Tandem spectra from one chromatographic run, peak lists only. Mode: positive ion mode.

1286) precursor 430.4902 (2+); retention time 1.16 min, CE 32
129.102	999
385.991	400
84.081	332
204.134	255
226.119	215
224.009	210
321.973	196
339.985	196
367.980	193
386.992	179
183.979	174
252.005	160
182.976	159
249.989	158

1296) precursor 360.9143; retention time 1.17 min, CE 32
169.036	999
141.041	39

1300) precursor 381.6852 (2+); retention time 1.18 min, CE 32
203.103	999
74.060	921
129.103	874
231.098	555
84.044	529
532.271	370
84.081	358
140.071	336
240.134	330
168.065	231
185.093	201
187.072	199
102.055	198
56.050	191

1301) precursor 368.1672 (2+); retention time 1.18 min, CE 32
60.045	999
304.162	763
175.119	641
534.253	570
202.083	470
350.649	452
359.162	424
157.061	413
115.050	405
433.204	400
359.658	360
185.057	310
315.646	253
84.045	225

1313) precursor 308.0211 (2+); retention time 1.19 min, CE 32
212.008	999
180.000	735
189.005	620
181.997	182
147.992	168
129.018	166
156.994	158
135.002	145
144.008	140
167.010	125
212.509	117
124.997	88
139.004	85
180.502	78

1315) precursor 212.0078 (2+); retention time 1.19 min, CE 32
180.000	999
156.997	822
147.992	596
134.005	495
135.002	457
125.000	418
144.007	396
158.995	335
101.997	246
140.986	182
92.992	162
115.994	157
149.989	151
189.005	148

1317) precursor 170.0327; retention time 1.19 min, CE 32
142.044	999
153.012	560
127.033	247
141.041	217
152.005	72
126.030	60
139.003	54
99.038	40
98.035	38
111.008	36

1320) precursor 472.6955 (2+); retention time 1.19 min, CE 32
423.707	999
408.702	319
424.208	318
414.701	140
175.119	115
409.202	102
70.065	82
280.090	68
415.200	67
112.087	65
166.114	65
472.695	54
230.636	45
102.055	34

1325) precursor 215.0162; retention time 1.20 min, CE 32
215.016	999
90.042	28

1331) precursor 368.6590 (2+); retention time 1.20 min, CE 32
60.045	999
175.119	464
304.165	445
433.205	418
534.252	345
203.066	242
359.656	215
368.658	209
307.625	189
105.066	188
350.647	159
116.071	142
316.139	141
115.050	139

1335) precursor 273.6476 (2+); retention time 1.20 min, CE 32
187.108	999
129.102	574
315.167	404
72.081	382
121.029	278
314.183	246
167.034	240
88.039	225
127.087	214
239.150	184
197.046	181
240.136	176
84.081	152
142.086	144

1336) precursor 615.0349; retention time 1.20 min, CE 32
423.008	999
248.992	944
124.991	928
404.998	843
186.992	629
143.001	589
205.002	536
98.975	282
267.002	261
317.018	241
168.981	239
84.960	194
318.995	178
361.009	159

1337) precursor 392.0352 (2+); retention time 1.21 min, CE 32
212.008	999
159.966	355
169.035	327
149.023	248
189.005	243
143.971	240
180.000	235
87.944	209
60.045	176
88.953	157
171.965	138
193.082	126
157.061	121
129.955	120

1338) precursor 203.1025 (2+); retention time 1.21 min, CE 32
129.139	999
112.112	556
84.045	247
84.081	121
130.050	93
171.587	91
72.081	79
130.085	68
147.113	61
116.071	50
142.024	48
186.077	45
259.129	42
134.005	39

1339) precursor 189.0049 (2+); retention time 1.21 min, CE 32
139.003	999
118.076	324
72.081	315
157.017	225
111.008	176
116.071	169
147.992	145
117.074	133
101.997	108
134.006	69
158.997	63
92.992	56
124.999	55
135.002	50

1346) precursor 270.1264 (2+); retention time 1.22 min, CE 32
136.076	999
129.102	391
110.072	211
84.081	191
196.060	187
244.130	158
376.183	152
226.120	151
84.045	143
119.049	142
91.054	109
204.011	94
198.126	67
158.974	67

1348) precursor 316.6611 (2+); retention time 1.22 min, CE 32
84.081	999
110.071	519
136.076	383
308.148	362
316.661	318
60.045	172
319.142	164
203.614	146
394.690	137
308.649	130
182.081	126
165.054	93
504.222	90
129.103	88

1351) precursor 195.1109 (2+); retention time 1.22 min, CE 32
175.119	999
152.071	337
127.087	268
88.039	169
274.187	120
187.108	119
72.081	116
116.071	106
70.065	82
60.056	78
110.024	78
158.092	73
99.092	72
84.044	67

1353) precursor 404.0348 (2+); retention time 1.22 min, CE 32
212.008	999
180.000	373
189.005	289
212.509	104
129.018	92
156.998	85
144.008	78
167.010	78
181.997	75
147.992	68
147.029	68
175.023	61
423.010	53
248.993	49

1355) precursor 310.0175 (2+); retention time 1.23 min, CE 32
118.086	999
214.004	636
181.997	503
72.081	481
191.002	374
213.510	180
129.018	170
158.994	149
149.988	133
181.502	125
213.011	102
183.994	102
136.001	100
146.004	100

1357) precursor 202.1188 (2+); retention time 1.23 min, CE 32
72.081	999
304.162	636
70.065	215
175.119	156
84.044	144
239.150	142
130.050	141
55.054	120
287.136	114
145.062	107
305.164	81
286.152	78
112.087	74
102.055	74

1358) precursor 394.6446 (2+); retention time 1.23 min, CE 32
161.961	999
145.966	706
89.940	656
187.940	530
173.961	449
131.951	445
132.958	393
90.948	386
105.935	353
72.937	348
143.950	346
149.961	321
71.929	237
329.966	209

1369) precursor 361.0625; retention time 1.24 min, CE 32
169.036	999
110.072	82
84.081	64
84.045	49
129.102	47
88.039	45
60.045	39
186.992	35
168.983	34
106.050	29
141.041	27
195.087	20
302.769	20

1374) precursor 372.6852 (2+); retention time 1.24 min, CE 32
372.686	999
84.045	221
84.081	172
181.061	98
147.113	65
404.261	65
363.680	64
129.102	64
259.657	62
88.040	60
70.029	58
87.056	52
276.167	50
364.176	48

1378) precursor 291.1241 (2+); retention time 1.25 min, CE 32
134.045	999
88.039	669
129.018	486
175.119	433
130.050	346
175.024	313
147.029	309
158.045	280
157.013	231
139.003	178
177.592	163
195.111	161
116.034	155
152.071	129

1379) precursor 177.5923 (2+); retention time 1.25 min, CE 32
175.119	999
152.071	708
110.024	632
141.007	361
98.024	349
70.065	303
131.023	295
116.071	271
60.056	229
55.055	195
129.018	189
139.003	138
158.093	136
111.008	120

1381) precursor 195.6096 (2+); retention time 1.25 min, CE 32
175.119	999
152.071	349
127.087	264
88.040	157
187.108	132
274.187	129
72.081	122
116.071	110
110.024	98
99.092	77
176.122	77
158.092	74
70.065	72
60.056	70

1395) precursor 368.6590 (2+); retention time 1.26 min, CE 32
60.045	999
304.166	479
175.119	442
433.203	415
534.257	325
203.066	262
307.624	250
105.066	205
368.659	187
649.280	178
359.656	153
158.092	153
325.140	141
70.065	135

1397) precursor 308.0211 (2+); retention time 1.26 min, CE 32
212.008	999
180.000	724
189.005	601
181.997	193
147.992	161
156.994	161
129.018	138
135.002	136
144.008	132
212.510	106
180.501	95
139.003	93
167.011	91
124.998	91

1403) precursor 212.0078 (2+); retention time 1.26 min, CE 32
180.000	999
156.997	828
147.992	638
135.002	473
134.005	452
125.001	380
144.007	356
158.995	347
101.997	254
140.986	210
92.992	206
248.990	159
189.004	152
149.990	144

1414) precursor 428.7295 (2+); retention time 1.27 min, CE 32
110.071	999
428.729	979
129.102	601
86.097	496
376.209	389
384.988	358
84.081	282
223.009	223
320.975	161
294.994	161
248.986	149
376.708	145
266.160	135
182.977	133

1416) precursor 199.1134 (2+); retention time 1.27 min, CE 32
86.096	999
249.098	380
110.071	289
156.077	251
267.110	231
221.104	220
135.027	205
248.114	202
220.120	183
181.069	178
69.070	128
266.126	121
106.065	108
153.037	100

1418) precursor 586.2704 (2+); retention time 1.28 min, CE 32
586.271	999
105.066	293
216.098	236
129.102	208
110.072	203
84.081	103
181.061	93
218.150	92
577.760	67
956.439	62
84.044	59
577.265	58
199.071	55
559.748	45

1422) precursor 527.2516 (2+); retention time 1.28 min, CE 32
527.253	999
129.102	401
110.071	398
84.081	279
147.113	180
262.140	135
378.140	121
518.246	116
130.086	115
105.066	113
216.097	94
682.348	67
681.853	67
518.743	67

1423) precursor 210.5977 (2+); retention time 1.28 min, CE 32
156.077	999
74.060	524
110.071	443
129.018	331
56.050	244
175.024	235
319.141	199
147.029	168
301.130	157
157.013	151
84.044	147
139.003	145
136.076	110
299.115	77

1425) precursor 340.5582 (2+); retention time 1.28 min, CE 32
84.045	999
244.545	811
258.108	596
241.081	596
130.050	409
124.991	390
222.035	361
248.992	341
157.537	297
404.995	232
143.002	222
186.991	218
129.067	215
205.003	209

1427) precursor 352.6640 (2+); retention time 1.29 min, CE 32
84.081	999
110.071	761
129.102	671
84.044	317
130.087	258
147.114	211
378.141	161
266.075	157
346.165	149
262.140	135
454.199	96
333.179	84
345.834	77
350.144	76

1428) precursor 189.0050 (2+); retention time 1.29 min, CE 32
118.075	999
139.003	587
116.071	491
117.074	400
147.992	237
101.997	208
134.005	159
157.014	145
111.004	143
158.996	117
89.007	116
125.001	113
135.002	96
184.977	80

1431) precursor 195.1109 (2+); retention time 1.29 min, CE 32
84.045	999
125.071	562
175.119	339
86.097	284
131.023	260
167.083	235
153.066	194
129.019	156
128.987	154
152.071	137
129.103	135
84.081	120
141.008	117
139.003	95

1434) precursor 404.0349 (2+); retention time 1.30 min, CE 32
212.008	999
175.120	343
180.000	329
158.093	303
189.006	243
70.065	224
116.071	177
177.123	170
110.072	167
84.045	138
112.087	136
84.081	134
144.007	133
182.000	120

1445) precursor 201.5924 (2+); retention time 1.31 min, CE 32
156.077	999
110.072	681
56.050	458
184.132	431
84.044	357
58.065	336
219.967	297
128.106	214
159.013	170
299.113	161
72.937	150
136.075	144
158.977	139
301.131	107

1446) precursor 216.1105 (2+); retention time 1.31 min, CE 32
110.060	999
84.081	748
84.044	644
128.071	382
130.085	271
198.982	259
258.147	245
142.584	228
129.102	212
188.112	165
82.066	164
102.054	163

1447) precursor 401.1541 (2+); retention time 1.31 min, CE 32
175.119	999
158.092	801
70.065	445
116.071	422
112.087	337
115.087	261
384.151	196
181.061	158
113.071	143
272.134	139
201.098	139
84.044	132
227.066	130
341.144	117

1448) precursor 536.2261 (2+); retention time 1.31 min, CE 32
536.228	999
110.071	243
159.076	193
527.713	134
519.251	128
404.231	107
656.317	103
175.119	95
328.659	92
187.073	86
478.710	80
443.201	79
87.056	79
528.217	63

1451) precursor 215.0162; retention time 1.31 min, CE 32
215.016	999
197.007	33

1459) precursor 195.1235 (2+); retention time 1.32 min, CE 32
86.097	999
129.102	493
258.145	341
84.081	291
130.086	190
147.113	154
69.070	132
240.134	89
84.045	88
276.156	55
125.071	55
102.055	53
157.096	49
259.147	45

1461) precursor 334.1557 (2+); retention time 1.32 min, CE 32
136.076	999
504.241	149
129.102	133
119.049	98
261.116	81
91.054	74
137.080	59
84.081	53
84.045	52
244.139	50
241.126	45
226.123	42
130.051	39
147.076	34

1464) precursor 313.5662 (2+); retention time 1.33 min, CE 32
239.011	999
285.017	802
267.006	504
155.974	490
221.001	242
217.553	182
226.559	182
156.026	173
201.979	111
156.076	110
313.566	109
110.072	109
286.018	105
299.063	101

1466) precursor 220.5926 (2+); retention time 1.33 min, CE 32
110.072	999
156.077	318
197.603	247
257.140	100
303.146	70
285.135	64
84.044	56
155.975	46
83.060	42
120.081	41
198.105	39
212.121	36
111.075	36
93.045	32

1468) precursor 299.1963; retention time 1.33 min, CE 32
281.051	999
283.031	696
265.021	272
285.028	233
267.000	230
73.047	138
281.188	93
268.995	89
282.052	83
284.031	71
184.097	69
84.081	59
91.057	53
179.155	49

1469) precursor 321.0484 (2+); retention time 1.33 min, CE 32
275.062	999
84.045	370
247.011	369
130.050	303
229.056	247
293.018	219
275.000	200
164.030	145
156.077	138
110.071	132
225.539	118
396.153	112
188.112	103
181.991	98

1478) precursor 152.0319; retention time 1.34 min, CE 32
152.035	999
151.363	383

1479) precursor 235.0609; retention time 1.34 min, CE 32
235.061	999
217.050	37

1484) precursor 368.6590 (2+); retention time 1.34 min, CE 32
60.045	999
175.119	437
304.165	405
433.205	380
534.252	298
203.067	279
307.626	249
105.066	207
359.650	201
649.286	182
316.138	180
158.092	179
368.659	131
70.065	130

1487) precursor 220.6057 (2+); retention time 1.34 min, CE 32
110.072	999
156.077	284
197.603	257
220.606	156
257.140	112
303.145	77
285.134	62
198.104	57
83.060	46
111.075	45
120.082	39
84.044	32
93.045	28
212.118	27

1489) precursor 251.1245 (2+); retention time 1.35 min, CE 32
233.015	999
70.065	638
176.989	315
116.071	287
158.979	259
215.005	238
387.163	186
255.109	172
272.135	159
269.037	158
386.178	140
195.002	138
88.039	102
315.177	49

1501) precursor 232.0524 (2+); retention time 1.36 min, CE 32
214.042	999
205.037	941
159.047	682
251.026	445
135.011	260
177.058	250
134.976	228
214.543	204
215.005	204
223.048	195
184.013	191
126.017	191
196.031	186
205.538	185

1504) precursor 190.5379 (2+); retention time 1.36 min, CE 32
159.047	999
130.050	367
84.045	223
251.026	219
233.016	195
177.058	154
131.016	104
126.016	98
215.005	63
111.011	57
176.994	46
135.024	43
96.996	42
158.981	38

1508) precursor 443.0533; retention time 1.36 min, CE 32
251.026	999
233.015	565
407.028	406
425.037	296
269.036	227
215.005	173
266.998	90
443.052	89
248.988	80
351.001	79
158.978	63
294.976	62
176.989	60
369.003	41

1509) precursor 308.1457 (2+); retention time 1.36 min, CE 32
70.065	999
116.071	563
161.045	554
179.056	554
130.050	386
289.990	285
87.055	257
88.039	253
501.222	168
159.047	149
177.058	128
280.007	117
137.008	112
511.226	100

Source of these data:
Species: Homo sapiens
Instrument: Thermo Q Exactive HF-X Orbitrap
Material: seminal plasma
Birth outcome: Live birth
Clinical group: low semen quality
Sample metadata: seminal quality: LSQ; chromatography: Reversed phase; Acquity UPLC HSS T3 C18 (100 x 2.1mm, 1.8um)
Data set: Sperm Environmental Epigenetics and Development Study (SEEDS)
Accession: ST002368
